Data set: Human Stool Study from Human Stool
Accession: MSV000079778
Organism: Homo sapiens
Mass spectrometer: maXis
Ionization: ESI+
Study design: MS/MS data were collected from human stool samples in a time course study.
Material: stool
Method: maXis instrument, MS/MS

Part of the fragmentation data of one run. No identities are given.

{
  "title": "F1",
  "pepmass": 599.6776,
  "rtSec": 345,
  "ms2": [[102.0675, 325], [124.0797, 222], [131.0697, 67], [133.0847, 1000], [134.0883, 115], [144.0754, 385], [146.0919, 281], [155.0964, 102], [166.0872, 375], [168.1051, 98], [175.0953, 55], [177.1100, 583], [178.1138, 75], [188.1004, 196], [190.1173, 62], [199.0925, 50], [210.1133, 84], [221.1349, 154], [222.1370, 53], [265.1592, 76], [305.1529, 51], [349.1759, 85], [393.2039, 81], [419.2199, 66], [437.2279, 86], [481.2551, 94], [525.2830, 87], [569.3093, 61]]
}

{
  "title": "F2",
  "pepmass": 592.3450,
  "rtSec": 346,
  "ms2": [[102.0672, 409], [111.0709, 46], [117.0902, 74], [124.0794, 368], [131.0685, 74], [133.0849, 1000], [134.0887, 79], [144.0753, 107], [146.0921, 246], [155.0965, 178], [166.0875, 127], [175.0931, 90], [177.1100, 480], [178.1129, 51], [188.1006, 81], [221.1348, 84], [299.1707, 59], [300.1776, 160], [470.2574, 46]]
}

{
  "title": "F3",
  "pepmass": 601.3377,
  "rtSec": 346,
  "ms2": [[102.0661, 381], [113.0586, 58], [124.0781, 309], [131.0671, 69], [133.0835, 1000], [134.0864, 103], [144.0739, 359], [146.0906, 251], [155.0948, 116], [166.0857, 180], [168.1019, 54], [175.0923, 52], [177.1084, 602], [178.1123, 78], [188.0990, 112], [199.1204, 60], [221.1321, 211], [265.1564, 61], [305.1486, 55], [349.1751, 74], [393.1973, 106], [437.2266, 113], [479.2379, 49], [481.2495, 102], [525.2742, 108], [569.3004, 63], [599.3146, 102], [599.6462, 106]]
}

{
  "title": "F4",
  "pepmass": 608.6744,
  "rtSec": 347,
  "ms2": [[102.0658, 309], [117.0888, 55], [124.0782, 266], [131.0668, 64], [133.0831, 1000], [134.0865, 75], [137.0612, 51], [144.0734, 303], [146.0905, 204], [155.0954, 185], [166.0852, 225], [168.1032, 48], [175.0928, 62], [177.1075, 569], [178.1096, 59], [188.0971, 91], [199.1208, 60], [210.1098, 54], [221.1328, 141]]
}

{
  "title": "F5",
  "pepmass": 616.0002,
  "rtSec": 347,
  "ms2": [[102.0659, 251], [117.0881, 57], [124.0782, 222], [133.0830, 1000], [134.0854, 67], [144.0735, 438], [146.0907, 167], [155.0957, 100], [166.0856, 334], [168.1032, 86], [175.0912, 79], [177.1080, 673], [178.1111, 74], [188.0991, 263], [210.1115, 104], [221.1336, 171], [232.1237, 78], [265.1591, 53], [393.1979, 90], [437.2217, 71], [481.2499, 70], [507.2622, 66], [525.2790, 69], [551.2854, 57], [613.3249, 73], [613.9888, 139], [614.3245, 194], [615.9959, 825]]
}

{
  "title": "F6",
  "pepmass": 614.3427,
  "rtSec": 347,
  "ms2": [[102.0659, 254], [124.0783, 297], [131.0679, 71], [133.0832, 1000], [134.0854, 106], [144.0740, 387], [146.0907, 196], [155.0956, 136], [166.0857, 302], [168.1034, 97], [175.0910, 58], [177.1076, 752], [178.1101, 61], [188.0980, 126], [210.1088, 92], [221.1338, 203], [232.1223, 67], [265.1579, 52], [305.1522, 51], [349.1722, 84], [375.1905, 64], [393.2002, 65], [437.2238, 80], [481.2504, 69], [525.2762, 61], [569.3003, 55]]
}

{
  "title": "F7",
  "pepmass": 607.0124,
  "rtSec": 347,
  "ms2": [[102.0661, 542], [111.0704, 47], [113.0577, 40], [117.0885, 56], [124.0782, 307], [131.0671, 65], [133.0836, 1000], [134.0859, 56], [144.0743, 156], [146.0900, 193], [155.0959, 160], [166.0866, 80], [168.1014, 53], [175.0932, 86], [177.1083, 531], [178.1096, 52], [188.0972, 69], [199.1198, 46], [210.1127, 51], [221.1326, 164], [265.1552, 50]]
}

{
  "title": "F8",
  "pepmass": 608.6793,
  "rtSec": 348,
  "ms2": [[102.0652, 440], [111.0691, 45], [113.0560, 41], [124.0765, 346], [131.0654, 76], [133.0815, 1000], [134.0855, 75], [144.0719, 148], [146.0887, 190], [155.0934, 231], [166.0831, 92], [168.0996, 49], [175.0895, 59], [177.1057, 532], [178.1062, 66], [188.0960, 84], [221.1304, 83]]
}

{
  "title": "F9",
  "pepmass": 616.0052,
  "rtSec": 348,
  "ms2": [[102.0648, 322], [124.0774, 293], [133.0818, 1000], [134.0850, 64], [144.0718, 438], [146.0892, 231], [155.0930, 157], [166.0839, 398], [168.1024, 146], [175.0887, 81], [177.1067, 675], [178.1102, 92], [188.0967, 177], [199.1184, 114], [210.1078, 81], [221.1318, 261], [265.1545, 66], [331.1582, 73], [349.1695, 70], [375.1860, 63], [393.1950, 62], [437.2188, 87], [481.2499, 89], [525.2682, 61], [569.2995, 74], [613.3101, 76], [613.9805, 105], [614.3205, 108]]
}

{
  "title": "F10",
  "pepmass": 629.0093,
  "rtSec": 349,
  "ms2": [[102.0645, 318], [124.0769, 285], [131.0651, 90], [133.0814, 1000], [134.0852, 105], [144.0717, 663], [146.0889, 250], [155.0932, 130], [166.0842, 408], [168.1008, 64], [175.0891, 61], [177.1062, 637], [178.1092, 71], [188.0962, 199], [199.0860, 62], [210.1088, 91], [221.1290, 228], [232.1227, 70], [243.1119, 59], [265.1529, 96], [303.1591, 60], [309.1801, 60], [349.1678, 95], [437.2163, 68], [481.2434, 67], [523.2510, 73], [525.2653, 77], [569.2940, 80]]
}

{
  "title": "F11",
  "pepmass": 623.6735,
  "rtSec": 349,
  "ms2": [[102.0646, 455], [111.0701, 62], [117.0888, 56], [124.0761, 381], [131.0640, 45], [133.0816, 1000], [134.0858, 76], [144.0722, 222], [146.0895, 277], [155.0942, 179], [166.0844, 136], [168.1011, 74], [174.0688, 51], [175.0891, 46], [177.1057, 578], [178.1095, 49], [188.0960, 69], [199.1190, 53], [221.1291, 85], [232.1176, 51], [265.1525, 41], [622.0074, 345]]
}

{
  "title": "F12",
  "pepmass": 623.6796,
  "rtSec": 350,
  "ms2": [[102.0637, 450], [113.0558, 42], [117.0865, 45], [124.0751, 379], [131.0629, 64], [133.0797, 1000], [134.0822, 75], [144.0704, 172], [146.0861, 243], [155.0909, 191], [166.0826, 98], [168.0976, 53], [175.0877, 55], [177.1035, 463], [178.1066, 52], [188.0938, 82], [199.1141, 61], [210.1071, 49], [221.1288, 109], [539.9797, 61], [621.9966, 325]]
}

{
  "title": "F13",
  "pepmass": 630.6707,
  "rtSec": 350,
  "ms2": [[102.0635, 374], [124.0754, 290], [131.0631, 53], [133.0800, 1000], [134.0827, 73], [144.0695, 445], [146.0863, 247], [155.0904, 109], [166.0826, 330], [168.0989, 113], [175.0849, 111], [177.1039, 756], [178.1069, 89], [188.0939, 176], [199.0843, 88], [199.1182, 129], [210.1054, 58], [221.1273, 160], [232.1168, 56], [265.1509, 63], [303.1527, 62], [349.1680, 68], [393.1908, 92], [437.2103, 88], [481.2389, 61], [613.3084, 89], [628.6494, 149], [628.9801, 111]]
}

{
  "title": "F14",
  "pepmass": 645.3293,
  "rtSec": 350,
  "ms2": [[102.0631, 180], [122.0574, 52], [124.0754, 177], [133.0797, 702], [134.0822, 48], [144.0700, 478], [146.0863, 163], [155.0919, 83], [157.0767, 66], [166.0818, 347], [177.1030, 598], [178.1075, 60], [188.0936, 152], [199.0844, 72], [210.1054, 97], [221.1278, 176], [232.1145, 66], [243.1091, 52], [254.1283, 61], [265.1510, 55], [393.1889, 72], [437.2162, 94], [481.2378, 51], [525.2576, 47], [569.2845, 63], [643.3225, 249], [643.6564, 186], [645.3292, 1000]]
}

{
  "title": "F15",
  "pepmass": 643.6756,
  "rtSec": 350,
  "ms2": [[102.0639, 284], [124.0752, 170], [133.0794, 1000], [134.0833, 72], [144.0697, 502], [146.0860, 253], [155.0917, 158], [166.0812, 422], [168.0977, 128], [177.1029, 888], [178.1051, 69], [188.0941, 316], [199.0865, 58], [199.1135, 63], [210.1040, 153], [221.1267, 262], [232.1185, 85], [243.1080, 101], [254.1301, 76], [265.1503, 100], [287.1312, 68], [347.1468, 60], [375.1800, 80], [393.1890, 62], [437.2101, 105], [525.2619, 58], [569.2855, 72], [613.3090, 58]]
}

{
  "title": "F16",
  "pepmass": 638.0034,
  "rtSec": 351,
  "ms2": [[102.0631, 332], [111.0677, 40], [117.0864, 54], [124.0752, 225], [131.0631, 47], [133.0798, 1000], [134.0827, 73], [144.0702, 193], [146.0865, 217], [155.0917, 159], [166.0822, 106], [168.0999, 44], [175.0866, 51], [177.1030, 339], [188.0951, 83], [221.1262, 112]]
}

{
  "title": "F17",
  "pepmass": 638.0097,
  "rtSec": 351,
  "ms2": [[102.0622, 492], [117.0856, 45], [124.0732, 412], [131.0620, 63], [133.0781, 1000], [134.0819, 92], [144.0680, 203], [146.0852, 216], [155.0889, 185], [159.0914, 44], [166.0785, 139], [168.0970, 64], [174.0640, 46], [175.0834, 75], [177.1009, 598], [178.1042, 53], [188.0931, 78], [210.1037, 62], [221.1224, 131]]
}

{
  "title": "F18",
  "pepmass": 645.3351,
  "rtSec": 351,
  "ms2": [[102.0620, 345], [117.0846, 59], [124.0726, 181], [131.0588, 98], [133.0777, 1000], [134.0819, 104], [144.0678, 496], [146.0840, 270], [155.0885, 144], [166.0794, 322], [168.0968, 92], [177.1004, 708], [178.1049, 101], [188.0912, 146], [199.0820, 57], [199.1135, 75], [210.1023, 99], [221.1246, 322], [232.1135, 91], [265.1491, 62], [287.1283, 71], [349.1564, 88], [393.1852, 65], [437.2057, 80], [481.2299, 84], [639.3197, 62], [643.3173, 141], [643.6464, 104]]
}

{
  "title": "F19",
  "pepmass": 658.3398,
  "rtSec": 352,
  "ms2": [[102.0618, 148], [124.0725, 255], [131.0609, 104], [133.0777, 1000], [134.0815, 94], [144.0675, 758], [155.0899, 78], [166.0798, 483], [177.1012, 743], [178.1028, 81], [188.0910, 429], [199.1118, 69], [210.1030, 155], [221.1240, 303], [232.1136, 101], [254.1250, 74], [265.1468, 94], [309.1667, 69], [393.1852, 89], [523.2438, 72]]
}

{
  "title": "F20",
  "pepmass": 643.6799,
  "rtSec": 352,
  "ms2": [[102.0615, 319], [117.0832, 86], [122.0578, 79], [124.0724, 257], [131.0616, 126], [133.0776, 1000], [134.0814, 143], [144.0683, 746], [146.0847, 222], [155.0893, 149], [166.0795, 406], [168.0957, 95], [175.0860, 60], [177.1004, 785], [178.1059, 61], [188.0901, 163], [210.1043, 62], [221.1234, 238], [232.1123, 86], [254.1279, 66], [265.1441, 77], [303.1528, 72], [331.1479, 110], [349.1603, 112], [375.1724, 73], [393.1838, 69], [435.1909, 64], [481.2298, 85]]
}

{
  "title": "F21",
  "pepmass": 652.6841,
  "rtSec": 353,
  "ms2": [[102.0619, 434], [117.0845, 52], [124.0733, 323], [131.0622, 77], [133.0780, 1000], [134.0802, 100], [144.0666, 163], [146.0845, 179], [155.0886, 192], [159.0901, 51], [166.0784, 104], [168.0962, 63], [175.0846, 83], [177.1010, 646], [178.1031, 72], [188.0902, 93], [199.1094, 56], [210.1004, 49], [221.1234, 143]]
}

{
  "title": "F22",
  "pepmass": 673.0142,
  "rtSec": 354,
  "ms2": [[102.0617, 226], [124.0744, 253], [133.0782, 1000], [134.0805, 100], [144.0684, 838], [146.0853, 235], [155.0888, 114], [166.0799, 536], [175.0849, 133], [177.1001, 862], [178.1026, 96], [188.0906, 373], [190.1061, 130], [199.0803, 71], [210.1010, 145], [221.1241, 276], [232.1155, 89], [254.1304, 73], [265.1454, 71], [331.1495, 90], [435.1893, 78], [481.2293, 85], [525.2512, 70], [657.3276, 88]]
}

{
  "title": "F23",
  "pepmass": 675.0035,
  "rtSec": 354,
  "ms2": [[102.0616, 234], [117.0855, 71], [124.0745, 152], [131.0620, 77], [133.0780, 780], [144.0684, 535], [146.0842, 149], [155.0904, 109], [166.0796, 386], [168.0950, 98], [175.0851, 97], [177.1000, 656], [178.1046, 62], [188.0917, 151], [210.1029, 125], [221.1235, 306], [232.1137, 111], [265.1486, 128], [276.1364, 63], [393.1838, 110], [481.2270, 62], [525.2519, 64], [613.3006, 79], [657.3137, 87], [672.6624, 91], [672.9938, 159], [673.3239, 103], [675.0034, 1000]]
}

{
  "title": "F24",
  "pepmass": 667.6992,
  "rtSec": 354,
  "ms2": [[102.0631, 346], [111.0678, 55], [117.0842, 74], [124.0743, 442], [131.0632, 78], [133.0786, 1000], [144.0692, 167], [146.0871, 136], [155.0903, 186], [166.0818, 192], [175.0866, 44], [177.1024, 505], [188.0907, 92], [199.1146, 53], [210.1048, 49], [221.1249, 115]]
}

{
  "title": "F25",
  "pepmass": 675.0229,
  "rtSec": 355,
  "ms2": [[102.0628, 280], [111.0690, 56], [124.0748, 221], [131.0602, 60], [133.0795, 1000], [134.0817, 58], [144.0692, 425], [146.0862, 192], [155.0917, 178], [166.0812, 284], [168.1002, 74], [175.0846, 61], [177.1024, 630], [178.1059, 54], [188.0932, 241], [190.1088, 92], [199.1096, 69], [210.1044, 169], [221.1252, 240], [232.1158, 119], [254.1300, 60], [287.1295, 95], [437.2065, 55], [481.2391, 62], [569.2783, 72], [657.3572, 57], [672.6716, 103], [672.9963, 142]]
}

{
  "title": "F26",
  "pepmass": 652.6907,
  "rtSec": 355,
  "ms2": [[102.0626, 406], [111.0665, 60], [113.0572, 68], [124.0748, 368], [127.0423, 48], [131.0617, 80], [133.0788, 1000], [134.0827, 81], [143.0638, 50], [144.0693, 133], [146.0861, 135], [147.0352, 65], [155.0902, 254], [166.0810, 83], [175.0825, 113], [177.1019, 386], [178.1060, 95], [188.0915, 96], [197.9779, 50], [199.1169, 48], [221.1240, 81], [229.1425, 46], [254.1273, 75], [265.1506, 60], [309.1672, 60], [331.1481, 60], [435.2065, 48], [625.3145, 52]]
}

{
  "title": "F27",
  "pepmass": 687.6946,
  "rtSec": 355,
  "ms2": [[102.0626, 217], [117.0839, 92], [124.0744, 230], [133.0794, 1000], [134.0811, 80], [144.0693, 489], [146.0872, 288], [155.0900, 161], [166.0807, 640], [168.0971, 64], [175.0865, 71], [177.1022, 776], [178.1049, 70], [188.0917, 306], [199.1131, 66], [210.1043, 176], [221.1251, 352], [232.1168, 86], [243.1035, 64], [254.1279, 83], [265.1495, 123], [375.1772, 71], [393.1850, 81], [419.1944, 75], [437.2085, 85], [463.2257, 79], [525.2554, 67], [595.3046, 77]]
}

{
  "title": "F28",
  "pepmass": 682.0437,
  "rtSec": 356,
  "ms2": [[102.0639, 503], [113.0558, 47], [117.0833, 93], [124.0756, 312], [131.0628, 69], [133.0797, 1000], [134.0841, 84], [144.0692, 199], [146.0865, 280], [155.0906, 186], [159.0936, 55], [166.0825, 152], [168.0998, 116], [175.0874, 71], [177.1032, 544], [178.1064, 112], [188.0938, 71], [199.1154, 66], [210.1041, 55], [219.1119, 53], [221.1280, 156], [232.1196, 44], [243.1389, 87], [283.1642, 53]]
}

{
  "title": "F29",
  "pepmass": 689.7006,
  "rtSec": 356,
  "ms2": [[102.0640, 276], [111.0673, 102], [117.0856, 103], [124.0748, 223], [133.0798, 1000], [134.0834, 125], [144.0703, 542], [146.0868, 210], [155.0910, 55], [166.0823, 533], [168.0985, 93], [175.0869, 93], [177.1031, 614], [178.1045, 59], [188.0934, 165], [190.1101, 79], [199.1146, 114], [210.1053, 161], [221.1238, 300], [331.1548, 120], [349.1687, 131], [419.2036, 63], [567.2723, 63], [569.2727, 74], [613.3201, 75], [687.3478, 75], [687.6804, 75], [688.0189, 110]]
}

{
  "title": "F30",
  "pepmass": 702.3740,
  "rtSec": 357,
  "ms2": [[102.0630, 244], [117.0874, 90], [124.0757, 224], [131.0629, 104], [133.0803, 983], [134.0818, 84], [144.0707, 454], [146.0871, 149], [155.0927, 280], [160.0358, 97], [166.0819, 644], [168.0965, 90], [177.1042, 1000], [178.1072, 84], [188.0939, 414], [190.1098, 93], [199.1156, 103], [210.1042, 258], [221.1277, 172], [232.1174, 184], [243.1123, 99], [254.1295, 110], [265.1515, 129], [276.1407, 147], [287.1297, 134], [298.1600, 100], [435.1974, 81], [481.2338, 103]]
}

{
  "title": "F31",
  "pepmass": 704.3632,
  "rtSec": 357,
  "ms2": [[102.0627, 418], [124.0754, 295], [131.0672, 90], [133.0797, 751], [144.0705, 587], [146.0876, 411], [155.0920, 186], [166.0820, 486], [175.0887, 107], [177.1037, 646], [178.1070, 86], [188.0947, 245], [199.1124, 84], [210.1063, 272], [221.1263, 215], [232.1161, 128], [233.0593, 118], [235.7795, 107], [254.1298, 91], [309.1743, 99], [349.1660, 106], [393.1950, 90], [419.2035, 103], [569.2792, 100], [702.0204, 196], [702.3557, 210], [702.6938, 175], [704.3616, 1000]]
}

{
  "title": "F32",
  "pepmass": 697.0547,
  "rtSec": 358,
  "ms2": [[102.0646, 405], [111.0664, 44], [117.0867, 52], [120.0789, 49], [124.0756, 220], [131.0654, 56], [133.0805, 1000], [134.0834, 72], [144.0704, 207], [146.0876, 230], [155.0922, 229], [166.0836, 99], [175.0909, 113], [177.1040, 494], [178.1075, 67], [188.0957, 42], [190.1104, 48], [199.0841, 48], [199.1149, 72], [210.1063, 167], [219.1107, 43], [221.1274, 182], [232.1162, 76], [254.1291, 42], [309.1755, 64], [525.2672, 50]]
}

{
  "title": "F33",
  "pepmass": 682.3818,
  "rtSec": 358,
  "ms2": [[102.0637, 400], [111.0691, 118], [113.0544, 89], [115.0740, 100], [117.0894, 96], [124.0754, 378], [131.0617, 103], [133.0805, 1000], [134.0831, 83], [144.0709, 246], [146.0891, 244], [155.0933, 132], [166.0838, 236], [168.1075, 93], [175.0860, 176], [177.1048, 694], [181.0422, 81], [188.0945, 231], [199.1142, 140], [212.0982, 89], [221.1283, 80], [243.1033, 103], [250.0957, 87], [277.0770, 94], [283.1605, 152], [300.1558, 86], [331.1514, 79], [371.0896, 75]]
}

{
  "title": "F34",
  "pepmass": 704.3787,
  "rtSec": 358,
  "ms2": [[102.0640, 273], [120.0756, 67], [122.0573, 99], [124.0756, 259], [133.0808, 1000], [144.0705, 444], [146.0869, 350], [155.0895, 176], [166.0839, 276], [168.0994, 130], [175.0913, 104], [177.0463, 70], [177.1037, 684], [178.1086, 147], [188.0960, 218], [199.1102, 72], [210.1065, 138], [221.1291, 360], [229.1458, 85], [232.1190, 125], [265.1519, 96], [393.1955, 90], [437.2140, 77], [481.2397, 82], [569.2990, 91], [657.3454, 79], [702.0353, 125], [702.3619, 125]]
}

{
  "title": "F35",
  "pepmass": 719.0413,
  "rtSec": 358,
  "ms2": [[102.0636, 199], [124.0760, 151], [133.0800, 1000], [134.0853, 65], [138.0256, 75], [144.0706, 603], [146.0865, 145], [155.0924, 77], [166.0820, 437], [175.0926, 93], [177.1050, 616], [188.0938, 352], [199.1146, 117], [204.0622, 88], [210.1068, 214], [221.1275, 249], [222.1327, 77], [232.1143, 65], [235.7803, 71], [243.1063, 65], [265.1507, 91], [437.2127, 87], [639.3320, 93], [701.3523, 80], [716.7154, 82], [717.0324, 136], [717.3641, 102], [719.0393, 844]]
}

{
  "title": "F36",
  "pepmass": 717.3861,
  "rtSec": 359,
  "ms2": [[102.0640, 449], [122.0595, 100], [124.0754, 524], [131.0651, 152], [133.0801, 1000], [144.0702, 913], [146.0851, 140], [155.0914, 400], [159.0957, 126], [166.0826, 623], [168.0988, 91], [177.1034, 896], [178.1094, 99], [188.0945, 489], [199.1166, 132], [207.1037, 93], [221.1274, 207], [222.1363, 127], [232.1194, 266], [240.1029, 113], [241.1241, 115], [265.1510, 253], [331.1655, 115], [437.2152, 138], [569.2823, 106], [613.3170, 106], [647.3100, 95], [717.3853, 113]]
}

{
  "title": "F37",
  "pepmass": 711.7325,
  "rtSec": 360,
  "ms2": [[102.0655, 311], [117.0859, 92], [124.0760, 409], [131.0643, 133], [133.0811, 1000], [134.0846, 121], [137.0578, 168], [144.0708, 178], [146.0868, 405], [155.0917, 158], [161.1132, 75], [166.0821, 114], [175.0810, 107], [177.1063, 744], [178.1061, 149], [188.0922, 112], [190.1120, 78], [199.1174, 82], [210.1086, 84], [221.1302, 388], [232.1189, 73], [243.1080, 73], [265.1489, 63], [322.0912, 67], [463.2212, 69], [585.2830, 104], [586.2894, 85], [708.3333, 78]]
}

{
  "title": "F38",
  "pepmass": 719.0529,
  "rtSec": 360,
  "ms2": [[117.0845, 137], [120.0740, 133], [124.0768, 199], [133.0811, 1000], [144.0703, 382], [146.0882, 354], [155.0947, 203], [166.0840, 250], [168.0997, 197], [177.1040, 584], [188.0925, 129], [210.1052, 195], [221.1274, 163], [235.7823, 156], [238.0499, 120], [239.0436, 92], [243.1301, 141], [254.1383, 135], [287.1374, 122], [331.1595, 128], [342.0949, 93], [353.2132, 104], [437.2051, 98], [480.2271, 96], [541.2712, 132], [609.3326, 95], [701.3832, 98], [719.0435, 144]]
}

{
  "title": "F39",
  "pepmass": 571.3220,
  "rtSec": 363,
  "ms2": [[102.0663, 282], [124.0777, 222], [133.0841, 1000], [134.0860, 64], [135.0975, 99], [144.0728, 390], [146.0894, 92], [155.0960, 107], [159.1006, 85], [166.0872, 236], [168.1053, 75], [174.0682, 67], [177.1086, 440], [178.1108, 81], [181.0456, 64], [188.0979, 179], [203.0649, 69], [221.1356, 168], [232.1234, 147], [243.1445, 67], [305.1446, 100], [393.1972, 105], [435.2209, 79], [479.2359, 68], [507.2663, 66], [523.2490, 86], [525.2733, 88], [569.2954, 99]]
}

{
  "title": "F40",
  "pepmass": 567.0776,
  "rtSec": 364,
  "ms2": [[102.0662, 854], [111.0743, 131], [124.0776, 592], [133.0843, 1000], [134.0871, 193], [137.0612, 100], [144.0733, 319], [146.0906, 313], [155.0989, 181], [159.0999, 114], [160.0416, 98], [168.1015, 200], [177.1084, 889], [178.1113, 122], [184.0651, 116], [188.0989, 164], [199.0900, 98], [199.1224, 188], [221.1358, 186], [283.1685, 126], [302.1474, 97], [323.1196, 118], [349.1733, 95], [353.2286, 122], [381.1797, 102], [403.2242, 94], [481.2563, 170], [565.3561, 138]]
}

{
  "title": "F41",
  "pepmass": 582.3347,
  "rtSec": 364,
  "ms2": [[102.0666, 668], [111.0452, 172], [124.0783, 513], [133.0840, 875], [134.0859, 278], [137.0619, 220], [144.0737, 676], [146.0906, 302], [152.0534, 172], [155.0941, 195], [166.0891, 415], [177.1092, 1000], [178.1099, 196], [188.1002, 248], [210.1146, 281], [221.1337, 278], [254.1362, 198], [255.1463, 202], [265.1579, 153], [277.0912, 180], [330.1870, 215], [349.1678, 194], [422.2321, 196], [423.2401, 263], [424.2459, 171], [438.2399, 173], [455.2614, 168], [516.7795, 154]]
}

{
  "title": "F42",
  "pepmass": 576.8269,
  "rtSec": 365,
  "ms2": [[102.0672, 499], [109.0259, 88], [115.0745, 125], [117.0874, 121], [121.0851, 95], [124.0780, 309], [131.0698, 85], [133.0838, 1000], [136.0718, 91], [144.0765, 224], [146.0935, 271], [152.0583, 93], [155.0964, 259], [166.0866, 143], [174.0680, 100], [177.1080, 898], [199.1202, 100], [207.1127, 86], [210.1091, 97], [219.1173, 102], [262.1211, 107], [329.1796, 139], [422.2374, 505], [423.2430, 173], [436.1702, 95], [436.2148, 132], [455.2681, 99], [569.2978, 86]]
}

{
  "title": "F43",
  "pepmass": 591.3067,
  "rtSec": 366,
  "ms2": [[102.0670, 89], [124.0779, 118], [126.0884, 47], [133.0849, 323], [137.0597, 60], [144.0754, 69], [146.0912, 106], [155.0951, 75], [166.0869, 47], [168.1037, 46], [175.0894, 46], [177.1086, 208], [221.1319, 94], [232.1274, 41], [273.1166, 54], [297.1177, 184], [299.1331, 397], [300.1353, 88], [332.1718, 43], [406.2066, 49], [464.2076, 314], [465.2134, 103], [466.2243, 1000], [467.2291, 315], [468.2291, 80], [470.2600, 43], [589.2874, 98], [591.3068, 233]]
}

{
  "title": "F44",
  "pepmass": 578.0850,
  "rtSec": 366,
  "ms2": [[102.0681, 489], [124.0795, 251], [129.0985, 129], [133.0836, 1000], [144.0758, 336], [146.0887, 214], [155.0958, 158], [166.0885, 158], [177.1105, 574], [196.0813, 149], [210.1093, 151], [221.1353, 192], [259.1042, 158], [287.1430, 135], [300.1750, 128], [349.1718, 134], [373.1790, 142], [422.2359, 455], [423.2446, 258], [424.2464, 380], [436.1687, 252], [436.2204, 317], [437.2209, 286], [455.1767, 142], [455.2625, 144], [549.3345, 233], [569.2859, 174], [576.3102, 151]]
}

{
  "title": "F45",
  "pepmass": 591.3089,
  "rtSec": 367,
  "ms2": [[102.0640, 100], [124.0801, 119], [133.0855, 398], [138.0336, 68], [144.0758, 214], [146.0907, 65], [166.0860, 78], [168.1028, 86], [177.1093, 166], [180.1034, 55], [207.0520, 92], [221.1337, 90], [240.1025, 67], [271.1333, 56], [297.1183, 206], [298.1245, 72], [299.1340, 358], [300.1368, 74], [375.1871, 56], [392.1906, 61], [464.2090, 270], [465.2116, 210], [466.2253, 1000], [467.2278, 462], [468.2322, 64], [470.2586, 61], [589.2939, 94], [591.3095, 340]]
}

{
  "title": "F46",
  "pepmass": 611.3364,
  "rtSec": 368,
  "ms2": [[102.0666, 341], [120.0773, 92], [124.0800, 274], [133.0842, 678], [144.0746, 260], [146.0924, 234], [161.0584, 110], [166.0832, 174], [177.1104, 551], [180.0994, 1000], [181.1032, 108], [190.1166, 96], [196.0862, 114], [199.0873, 108], [221.1344, 94], [243.1223, 87], [249.1041, 107], [270.1237, 97], [276.1560, 165], [305.1810, 201], [313.1679, 83], [334.1970, 85], [393.1955, 129], [437.2440, 85], [454.2463, 93], [487.2552, 129], [513.2616, 104], [611.3312, 94]]
}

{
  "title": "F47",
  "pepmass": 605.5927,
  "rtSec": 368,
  "ms2": [[102.0651, 1000], [120.0781, 249], [124.0777, 298], [133.0476, 206], [133.0857, 859], [144.0744, 287], [146.0895, 493], [151.0390, 262], [155.0962, 482], [166.0873, 469], [177.1078, 303], [188.0995, 244], [190.0919, 206], [204.1013, 224], [218.0918, 271], [227.1007, 233], [240.1056, 312], [244.1131, 260], [263.1390, 305], [281.1406, 200], [305.1507, 208], [317.1405, 359], [437.2373, 253], [464.2111, 224], [466.2394, 224], [478.2630, 200], [482.2594, 191], [525.2856, 208]]
}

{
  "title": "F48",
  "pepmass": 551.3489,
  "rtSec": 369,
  "ms2": [[122.0941, 51], [126.0906, 46], [180.0990, 41], [299.1693, 177], [300.1761, 427], [301.1856, 708], [302.1865, 178], [424.2540, 41], [425.2623, 102], [426.2682, 1000], [427.2716, 252], [549.3344, 104], [551.3501, 635]]
}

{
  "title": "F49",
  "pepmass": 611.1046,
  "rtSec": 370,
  "ms2": [[95.9627, 151], [102.0658, 488], [120.0787, 219], [124.0812, 260], [133.0866, 985], [137.1292, 195], [144.0755, 195], [147.0724, 186], [155.0986, 223], [168.1006, 227], [174.0733, 173], [177.1103, 471], [180.0988, 1000], [181.1034, 239], [195.0766, 249], [208.1252, 179], [221.1341, 238], [235.7979, 158], [299.1347, 214], [305.1735, 168], [323.1719, 214], [449.2330, 241], [466.2227, 177], [468.2381, 212], [469.2774, 160], [486.2585, 215], [596.3149, 158], [611.0959, 155]]
}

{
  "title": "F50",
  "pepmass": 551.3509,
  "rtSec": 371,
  "ms2": [[126.0912, 44], [180.0947, 42], [299.1707, 286], [300.1777, 374], [301.1856, 594], [302.1888, 202], [424.2530, 71], [425.2585, 51], [426.2681, 1000], [427.2724, 281], [549.3422, 55], [551.3498, 609]]
}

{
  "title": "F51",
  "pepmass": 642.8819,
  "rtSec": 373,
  "ms2": [[102.0655, 276], [108.0838, 214], [120.0841, 317], [132.1020, 502], [133.0846, 600], [136.0788, 264], [159.0793, 329], [166.0865, 526], [167.0869, 221], [168.1044, 431], [177.1096, 329], [195.1135, 233], [201.1298, 255], [210.1158, 317], [254.1502, 390], [263.1383, 214], [272.1688, 462], [273.1577, 319], [275.1398, 231], [275.1708, 505], [291.1689, 1000], [292.1738, 221], [293.1848, 341], [298.1782, 255], [358.1727, 329], [430.2585, 226], [471.2622, 269], [610.3214, 243]]
}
